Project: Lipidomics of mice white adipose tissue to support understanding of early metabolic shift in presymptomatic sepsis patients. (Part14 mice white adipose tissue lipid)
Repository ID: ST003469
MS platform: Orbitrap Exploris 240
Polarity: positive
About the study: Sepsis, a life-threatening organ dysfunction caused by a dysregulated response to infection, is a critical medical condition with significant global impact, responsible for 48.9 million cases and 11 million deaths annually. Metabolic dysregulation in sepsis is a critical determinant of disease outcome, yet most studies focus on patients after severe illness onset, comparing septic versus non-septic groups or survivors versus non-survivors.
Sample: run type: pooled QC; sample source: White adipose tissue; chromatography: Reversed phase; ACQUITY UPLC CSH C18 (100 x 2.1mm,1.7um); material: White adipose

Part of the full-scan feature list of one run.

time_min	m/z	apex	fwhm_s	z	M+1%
2.96	654.212	2.3e6	6	-	-
2.97	616.164	4.3e6	6	-	-
2.98	207.033	4.6e6	6	-	-
3.02	643.210	4.1e6	8	1	43
3.03	642.174	1.4e6	8	-	-
3.04	764.158	3.3e6	5	-	-
3.04	579.106	3.2e6	4	1	49
3.04	312.362	1.6e6	3	-	-
3.05	747.592	6.8e6	3	1	40
3.05	763.566	2.4e6	3	-	-
3.05	746.596	1.8e6	3	-	-
3.05	515.329	1.8e6	4	1	31
3.05	443.268	1.8e6	3	-	-
3.05	588.418	1.6e6	3	1	50
3.05	598.117	1.4e6	4	-	-
3.06	704.189	1.7e6	4	1	60
3.06	385.117	1.0e6	3	-	-
3.06	214.918	8.8e5	3	-	-
3.06	482.151	7.3e5	3	-	-
3.06	485.149	7.3e5	3	-	-
3.06	506.191	7.0e5	3	-	-
3.06	411.243	7.0e5	4	-	-
3.06	230.890	6.6e5	3	-	-
3.06	841.158	6.4e5	3	-	-
3.07	395.220	8.4e5	3	-	-
3.07	271.916	7.1e5	3	-	-
3.07	548.371	6.3e5	3	-	-
3.09	855.211	8.2e5	5	1	77
3.09	854.209	7.9e5	3	-	-
3.10	671.135	5.9e6	4	1	55
3.10	778.211	2.0e6	5	1	68
3.10	744.225	7.4e5	3	1	74
3.10	717.194	6.5e5	3	-	-
3.10	692.158	5.8e5	3	-	-
3.11	582.207	2.2e6	4	-	-
3.11	583.208	1.4e6	4	1	47
3.11	716.192	8.1e5	3	-	-
3.12	792.191	1.7e6	3	-	-
3.12	793.191	1.6e6	3	1	58
3.12	820.222	1.6e6	3	1	69
3.12	653.125	1.6e6	5	1	55
3.12	834.275	6.9e5	3	-	-
3.12	704.214	6.2e5	5	-	-
3.14	764.159	7.2e6	4	1	73
3.14	729.122	1.2e6	4	1	58
3.14	994.491	8.5e5	2	-	-
3.14	487.375	6.2e5	6	-	-
3.14	798.699	6.2e5	6	-	-
3.15	447.383	6.4e5	5	1	30
3.15	776.233	6.0e5	40	-	-
3.16	741.585	8.3e5	3	1	49
3.16	560.371	8.0e5	5	-	-
3.16	464.162	7.2e5	6	-	-
3.17	443.268	5.1e6	5	1	29
3.17	739.606	4.6e6	3	1	45
3.17	736.598	4.4e6	3	2	84
3.17	840.158	2.5e6	4	1	83
3.17	769.575	2.2e6	5	1	45
3.17	341.305	2.2e6	4	1	26
3.17	741.641	2.2e6	5	-	-
3.17	818.566	2.1e6	3	1	50
3.17	770.535	1.8e6	3	1	59
3.17	791.548	1.6e6	3	1	44
3.17	741.092	1.6e6	2	-	-
3.17	1037.826	1.1e6	3	1	72
3.17	459.240	1.0e6	3	-	-
3.17	449.212	6.5e5	3	-	-
3.17	695.489	6.3e5	4	-	-
3.18	359.316	2.4e6	4	1	25
3.18	1121.866	2.0e6	3	1	66
3.18	397.272	1.2e6	3	-	-
3.18	461.241	9.6e5	3	-	-
3.18	697.491	8.9e5	3	1	45
3.18	380.210	7.2e5	4	1	37
3.18	427.290	7.1e5	4	-	-
3.18	785.599	6.5e5	3	-	-
3.19	763.566	4.5e6	5	1	48
3.19	746.595	4.1e6	5	-	-
3.19	695.096	1.1e6	3	1	68
3.19	694.484	8.5e5	7	-	-
3.19	479.371	6.5e5	4	-	-
3.20	373.081	1.7e6	8	1	31
3.20	706.171	1.7e6	3	1	66
3.20	357.049	1.6e6	6	1	28
3.20	524.130	1.4e6	3	1	37
3.20	762.569	9.1e5	5	-	-
3.20	477.355	8.8e5	3	-	-
3.20	371.240	8.4e5	7	-	-
3.20	229.180	7.6e5	3	-	-
3.21	597.116	4.4e6	4	1	58
3.21	431.068	2.7e6	3	-	-
3.21	770.668	7.5e5	4	-	-
3.21	900.124	6.7e5	3	1	62
3.22	642.174	5.2e6	3	1	46
3.22	579.105	3.4e6	7	1	52
3.22	658.227	3.0e6	3	-	-
3.22	718.172	1.2e6	3	-	-
3.22	720.171	6.9e5	2	-	-
3.23	656.191	1.2e6	5	1	59
3.23	536.219	1.1e6	3	-	-
